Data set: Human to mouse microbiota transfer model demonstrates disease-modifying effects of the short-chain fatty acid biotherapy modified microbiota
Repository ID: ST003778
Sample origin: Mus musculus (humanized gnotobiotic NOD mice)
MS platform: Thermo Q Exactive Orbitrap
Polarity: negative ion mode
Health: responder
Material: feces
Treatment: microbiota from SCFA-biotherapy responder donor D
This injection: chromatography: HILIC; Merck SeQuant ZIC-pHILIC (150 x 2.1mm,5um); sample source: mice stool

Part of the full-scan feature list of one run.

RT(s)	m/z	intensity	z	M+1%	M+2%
536	329.1354	2.6e5	-	-	-
536	207.0662	2.5e5	-	-	-
537	233.0666	1.8e6	-	-	-
537	264.0182	5.0e5	-	-	-
537	165.0306	4.8e5	-	-	-
537	390.1697	4.1e5	-	-	-
537	455.7303	3.5e5	-	-	-
537	137.0242	3.3e5	-	-	-
537	159.0662	2.6e5	-	-	-
538	109.0293	1.4e6	-	-	-
538	155.0348	1.2e6	-	-	-
538	255.0985	1.1e6	-	-	-
538	145.0657	9.7e5	-	-	-
538	347.1455	9.6e5	-	-	-
538	274.1408	9.0e5	-	-	-
538	133.0581	8.8e5	-	-	-
538	141.0556	7.1e5	-	-	-
538	298.1059	4.6e5	-	-	-
538	378.1653	3.9e5	-	-	-
538	250.0385	3.8e5	-	-	-
538	368.0985	3.4e5	-	-	-
538	385.1132	3.0e5	-	-	-
538	517.3163	3.0e5	-	-	-
538	465.1513	2.9e5	-	-	-
538	238.1084	2.8e5	-	-	-
538	105.0555	2.7e5	-	-	-
538	346.1136	2.6e5	-	-	-
538	153.0561	2.5e5	-	-	-
539	183.0661	2.6e6	1	11	-
539	144.0301	1.0e6	-	-	-
539	382.1614	8.1e5	-	-	-
539	557.1667	4.6e5	-	-	-
539	430.1825	3.7e5	-	-	-
539	242.0125	3.5e5	-	-	-
539	198.0229	3.3e5	-	-	-
539	739.4962	2.8e5	-	-	-
539	677.4951	2.8e5	-	-	-
539	288.0815	2.6e5	-	-	-
539	153.0668	2.5e5	-	-	-
540	127.0399	7.8e5	-	-	-
540	325.0919	2.6e5	-	-	-
540	229.0361	2.6e6	-	-	-
540	224.9842	6.4e5	-	-	-
540	129.0192	6.4e5	-	-	-
540	399.1413	3.0e5	-	-	-
540	413.1630	2.9e5	-	-	-
541	143.0713	1.3e6	-	-	-
541	130.0508	1.0e6	-	-	-
541	229.0978	4.9e5	-	-	-
541	186.0489	3.9e5	-	-	-
541	254.1148	3.1e5	-	-	-
541	359.1242	2.9e5	-	-	-
542	660.3204	5.4e5	-	-	-
542	376.1518	4.5e5	-	-	-
542	203.0383	2.8e5	-	-	-
542	329.0871	2.6e5	-	-	-
542	430.1348	2.6e5	-	-	-
543	184.0437	1.4e6	-	-	-
543	230.0289	7.0e5	-	-	-
543	232.1184	6.2e5	-	-	-
543	268.1274	6.1e5	-	-	-
543	217.0354	4.1e5	-	-	-
543	156.0486	3.5e5	-	-	-
543	197.0818	3.0e5	-	-	-
543	301.1524	2.9e5	-	-	-
543	158.0457	2.7e5	-	-	-
544	150.0558	7.3e5	-	-	-
544	207.0873	5.2e5	-	-	-
544	150.0420	4.5e5	-	-	-
544	276.1022	3.7e5	-	-	-
544	335.1242	2.9e5	-	-	-
544	375.1293	2.9e5	-	-	-
545	267.1095	1.4e6	-	-	-
545	207.1024	8.7e5	-	-	-
545	322.0929	4.8e5	-	-	-
545	223.1338	4.7e5	-	-	-
545	677.3428	4.5e5	-	-	-
545	379.1637	3.7e5	-	-	-
545	388.1720	2.7e5	-	-	-
545	349.1614	2.5e5	-	-	-
546	209.0818	6.3e5	-	-	-
546	302.0875	6.0e5	-	-	-
546	185.0565	3.8e5	-	-	-
546	328.1034	3.7e5	-	-	-
546	251.1135	2.5e5	-	-	-
547	330.1146	1.9e6	2	40	-
547	262.0829	1.7e6	-	-	-
547	365.1236	4.6e5	-	-	-
547	329.6569	4.5e5	-	-	-
547	177.0768	4.4e5	-	-	-
547	569.1416	3.8e5	-	-	-
547	209.0560	3.1e5	-	-	-
547	352.1874	3.0e5	-	-	-
548	219.7404	4.4e5	-	-	-
548	357.0979	3.3e5	-	-	-
548	250.0723	2.9e5	-	-	-
548	318.0660	2.5e5	-	-	-
549	294.1460	5.5e5	-	-	-
549	260.1135	4.6e5	-	-	-
549	285.0407	4.3e5	-	-	-
